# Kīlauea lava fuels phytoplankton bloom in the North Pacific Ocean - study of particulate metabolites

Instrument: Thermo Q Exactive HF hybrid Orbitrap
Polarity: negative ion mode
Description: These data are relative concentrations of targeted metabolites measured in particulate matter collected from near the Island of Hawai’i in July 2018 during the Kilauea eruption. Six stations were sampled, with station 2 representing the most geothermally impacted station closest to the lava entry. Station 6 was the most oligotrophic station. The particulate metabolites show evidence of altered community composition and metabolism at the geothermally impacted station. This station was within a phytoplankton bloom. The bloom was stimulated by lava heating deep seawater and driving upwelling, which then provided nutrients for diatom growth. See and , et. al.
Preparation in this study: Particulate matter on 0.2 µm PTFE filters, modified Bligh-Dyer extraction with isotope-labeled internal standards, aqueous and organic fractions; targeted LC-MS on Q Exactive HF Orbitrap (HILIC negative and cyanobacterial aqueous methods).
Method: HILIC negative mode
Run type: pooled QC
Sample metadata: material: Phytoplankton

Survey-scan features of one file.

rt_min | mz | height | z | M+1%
0.09 | 116.9275 | 1.5e8 | - | -
0.09 | 80.9640 | 7.5e6 | - | -
0.09 | 99.9247 | 7.2e6 | - | -
0.09 | 115.9197 | 1.5e6 | - | -
0.09 | 73.0283 | 1.2e6 | - | -
0.09 | 87.0440 | 9.4e5 | - | -
0.09 | 86.0236 | 8.1e5 | - | -
0.09 | 115.0754 | 6.3e5 | - | -
0.09 | 121.0285 | 6.0e5 | - | -
0.09 | 101.0597 | 5.4e5 | - | -
0.09 | 85.0284 | 5.2e5 | - | -
0.09 | 98.0236 | 5.1e5 | - | -
0.09 | 101.0233 | 4.9e5 | - | -
0.09 | 71.0126 | 4.8e5 | - | -
0.09 | 87.0076 | 4.7e5 | - | -
0.09 | 143.1069 | 4.4e5 | - | -
0.09 | 115.0391 | 3.7e5 | - | -
0.11 | 107.0353 | 6.3e5 | - | -
0.13 | 134.8937 | 5.6e7 | - | -
0.13 | 61.9871 | 3.0e7 | - | -
0.13 | 136.8908 | 2.0e7 | - | -
0.13 | 135.8939 | 6.0e6 | - | -
0.13 | 132.8993 | 2.6e6 | - | -
0.13 | 106.0400 | 2.4e6 | - | -
0.13 | 137.8909 | 2.0e6 | - | -
0.13 | 96.9590 | 1.3e6 | - | -
0.13 | 109.0397 | 1.2e6 | - | -
0.13 | 83.0239 | 9.9e5 | - | -
0.13 | 91.0290 | 9.6e5 | - | -
0.13 | 120.0557 | 7.1e5 | - | -
0.13 | 68.0129 | 6.8e5 | - | -
0.13 | 180.8416 | 6.4e5 | - | -
0.13 | 121.0509 | 6.3e5 | - | -
0.13 | 178.8436 | 6.2e5 | - | -
0.13 | 82.0399 | 5.0e5 | - | -
0.13 | 65.0133 | 4.5e5 | - | -
0.13 | 75.0076 | 4.0e5 | - | -
0.13 | 117.0187 | 3.9e5 | - | -
0.13 | 112.9982 | 3.5e5 | - | -
0.13 | 82.0287 | 3.5e5 | - | -
0.13 | 112.9846 | 3.3e5 | - | -
0.13 | 72.9919 | 3.3e5 | - | -
0.15 | 283.2647 | 1.4e6 | - | -
0.16 | 157.0150 | 5.8e5 | - | -
0.16 | 394.7570 | 5.0e5 | - | -
0.16 | 61.1146 | 4.1e5 | - | -
0.16 | 60.8695 | 3.9e5 | - | -
0.16 | 292.8371 | 3.9e5 | - | -
0.18 | 294.8314 | 3.6e6 | 1 | 24
0.18 | 60.0079 | 1.6e6 | - | -
0.21 | 61.9871 | 3.0e6 | - | -
0.23 | 60.9830 | 6.0e5 | - | -
0.24 | 194.9055 | 3.0e6 | - | -
0.27 | 272.8837 | 4.0e5 | - | -
0.29 | 195.9055 | 5.2e5 | - | -
0.31 | 106.0400 | 1.2e6 | - | -
0.31 | 158.0076 | 4.7e5 | - | -
0.32 | 212.0749 | 1.6e8 | 1 | 11
0.32 | 156.0117 | 9.7e6 | - | -
0.32 | 60.0080 | 1.7e6 | 1 | 8
0.32 | 210.0593 | 1.0e6 | - | -
0.32 | 141.0005 | 3.7e5 | - | -
0.34 | 61.9871 | 3.4e6 | - | -
0.39 | 205.1595 | 3.9e5 | - | -
0.40 | 76.9689 | 9.3e5 | - | -
0.42 | 61.1147 | 3.9e5 | - | -
0.44 | 60.9831 | 5.3e5 | - | -
0.52 | 61.0006 | 7.0e5 | - | -
0.53 | 61.9871 | 3.4e6 | - | -
0.55 | 61.1147 | 4.3e5 | - | -
0.55 | 60.8695 | 4.0e5 | - | -
0.59 | 60.9663 | 3.2e5 | - | -
0.61 | 60.9832 | 5.9e5 | - | -
0.63 | 61.9871 | 3.1e6 | - | -
0.64 | 61.0169 | 5.3e5 | - | -
0.64 | 214.0804 | 3.5e5 | - | -
0.67 | 255.2333 | 1.5e6 | - | -
0.69 | 60.8695 | 3.6e5 | - | -
0.72 | 61.9871 | 3.3e6 | - | -
0.77 | 61.0170 | 4.0e5 | - | -
0.83 | 60.9830 | 5.9e5 | - | -
0.91 | 61.0170 | 4.2e5 | - | -
0.91 | 60.8695 | 3.2e5 | - | -
1.06 | 61.9871 | 3.5e6 | - | -
1.06 | 106.0400 | 7.5e5 | - | -
1.06 | 61.0169 | 4.9e5 | - | -
1.16 | 95.9791 | 3.5e5 | - | -
1.21 | 106.0401 | 1.2e6 | - | -
1.21 | 83.0240 | 4.1e5 | - | -
1.23 | 60.8695 | 3.5e5 | - | -
1.36 | 60.9830 | 6.0e5 | - | -
1.39 | 61.9871 | 3.2e6 | - | -
1.44 | 76.9689 | 1.1e6 | - | -
1.44 | 60.9671 | 3.5e5 | - | -
1.48 | 60.8695 | 3.2e5 | - | -
1.52 | 245.0855 | 5.2e5 | - | -
1.53 | 106.0400 | 1.3e6 | - | -
1.53 | 107.0353 | 3.6e5 | - | -
1.53 | 83.0239 | 3.3e5 | - | -
1.56 | 144.9639 | 3.8e5 | - | -
1.58 | 277.1450 | 3.2e5 | - | -
1.61 | 293.1763 | 1.0e6 | 1 | 20
1.61 | 309.1713 | 4.4e5 | 1 | 20
1.63 | 61.9871 | 3.2e6 | - | -
1.65 | 60.9831 | 6.5e5 | - | -
1.65 | 210.0594 | 3.6e5 | - | -
1.72 | 106.0400 | 7.2e5 | - | -
1.72 | 171.1384 | 5.6e5 | - | -
1.77 | 157.1227 | 2.1e6 | 1 | 12
1.77 | 172.1385 | 5.4e5 | - | -
1.79 | 61.9871 | 3.4e6 | - | -
1.79 | 60.9831 | 6.1e5 | - | -
1.86 | 60.9830 | 6.7e5 | - | -
1.88 | 143.1069 | 8.3e5 | - | -
1.91 | 61.1147 | 4.7e5 | - | -
1.91 | 60.8695 | 4.4e5 | - | -
1.94 | 93.0335 | 3.4e5 | - | -
1.97 | 61.0010 | 6.2e5 | - | -
2.02 | 61.9871 | 2.9e6 | - | -
2.02 | 129.0912 | 5.0e5 | - | -
2.04 | 242.1764 | 6.8e5 | 1 | 18
2.05 | 207.0118 | 3.4e5 | - | -
2.11 | 61.0169 | 5.0e5 | - | -
2.13 | 60.9830 | 6.2e5 | - | -
2.13 | 61.1145 | 3.4e5 | - | -
2.14 | 383.0965 | 3.3e5 | - | -
2.16 | 60.8695 | 4.3e5 | - | -
2.16 | 61.0176 | 3.5e5 | - | -
2.18 | 61.9871 | 3.0e6 | - | -
2.18 | 199.0068 | 4.2e5 | - | -
2.22 | 115.0754 | 2.2e6 | - | -
2.24 | 91.0210 | 8.0e6 | 1 | 2
2.24 | 74.9896 | 1.1e6 | - | -
2.24 | 92.0206 | 5.0e5 | - | -
2.27 | 237.1246 | 2.1e6 | 1 | 12
2.27 | 131.0704 | 4.0e5 | - | -
2.28 | 60.9832 | 5.4e5 | - | -
2.30 | 101.0598 | 4.8e5 | - | -
2.32 | 106.0400 | 1.2e6 | - | -
2.33 | 60.8695 | 3.2e5 | - | -
2.36 | 166.0537 | 4.7e6 | - | -
2.38 | 61.9871 | 3.5e6 | - | -
2.41 | 170.9963 | 4.4e5 | - | -
2.43 | 106.0400 | 9.7e5 | - | -
2.49 | 61.0019 | 3.6e5 | - | -
2.54 | 248.9735 | 3.2e7 | 1 | 2
2.54 | 61.9871 | 4.0e6 | - | -
2.57 | 214.0807 | 3.3e5 | - | -
2.62 | 61.9871 | 3.3e6 | - | -
2.62 | 60.9831 | 6.1e5 | - | -
2.63 | 61.0171 | 3.7e5 | - | -
2.71 | 61.9871 | 3.0e6 | - | -
2.88 | 61.1147 | 3.7e5 | - | -
2.88 | 60.8695 | 3.6e5 | - | -
2.90 | 106.0400 | 1.1e6 | - | -
2.90 | 83.0239 | 3.3e5 | - | -
3.01 | 60.9832 | 6.7e5 | - | -
3.02 | 96.9590 | 9.0e5 | - | -
3.04 | 124.9904 | 1.3e6 | - | -
3.05 | 105.9349 | 3.7e5 | - | -
3.07 | 123.9011 | 6.1e5 | - | -
3.07 | 60.8695 | 3.6e5 | - | -
3.08 | 203.8688 | 1.1e6 | - | -
3.08 | 426.8393 | 1.1e6 | - | -
3.08 | 205.8670 | 1.0e6 | - | -
3.08 | 428.8375 | 9.5e5 | - | -
3.08 | 194.8683 | 3.2e5 | - | -
3.10 | 337.9067 | 6.2e6 | 1 | 3
3.10 | 114.9353 | 5.2e6 | 1 | 3
3.10 | 214.8326 | 5.5e5 | - | -
3.10 | 212.8346 | 5.2e5 | - | -
3.13 | 560.8767 | 5.6e5 | - | -
3.13 | 61.1146 | 3.6e5 | - | -
3.14 | 61.0012 | 4.8e5 | - | -
3.14 | 60.9825 | 3.7e5 | - | -
3.16 | 61.9871 | 3.1e6 | - | -
3.16 | 75.0076 | 4.2e5 | - | -
3.24 | 61.0172 | 3.4e5 | - | -
3.25 | 60.9672 | 3.2e5 | - | -
3.27 | 60.8695 | 3.9e5 | - | -
3.32 | 61.1146 | 4.1e5 | - | -
3.35 | 61.0170 | 3.8e5 | - | -
3.43 | 61.9871 | 3.2e6 | - | -
3.43 | 116.9276 | 2.7e6 | - | -
3.46 | 106.0400 | 6.1e5 | - | -
3.48 | 60.9831 | 5.8e5 | - | -
3.60 | 123.9011 | 3.4e5 | - | -
3.62 | 106.0400 | 4.7e5 | - | -
3.68 | 61.0010 | 5.9e5 | - | -
3.69 | 61.9871 | 2.9e6 | - | -
3.69 | 61.1146 | 4.4e5 | - | -
3.69 | 60.8695 | 3.9e5 | - | -
3.71 | 60.9831 | 7.4e5 | - | -
3.77 | 61.9871 | 2.7e6 | - | -
3.77 | 284.2682 | 3.4e5 | - | -
3.91 | 60.9830 | 5.6e5 | - | -
3.94 | 61.9871 | 3.1e6 | - | -
3.96 | 61.1146 | 4.0e5 | - | -
3.99 | 214.0803 | 3.4e5 | - | -
4.10 | 60.9832 | 6.4e5 | - | -
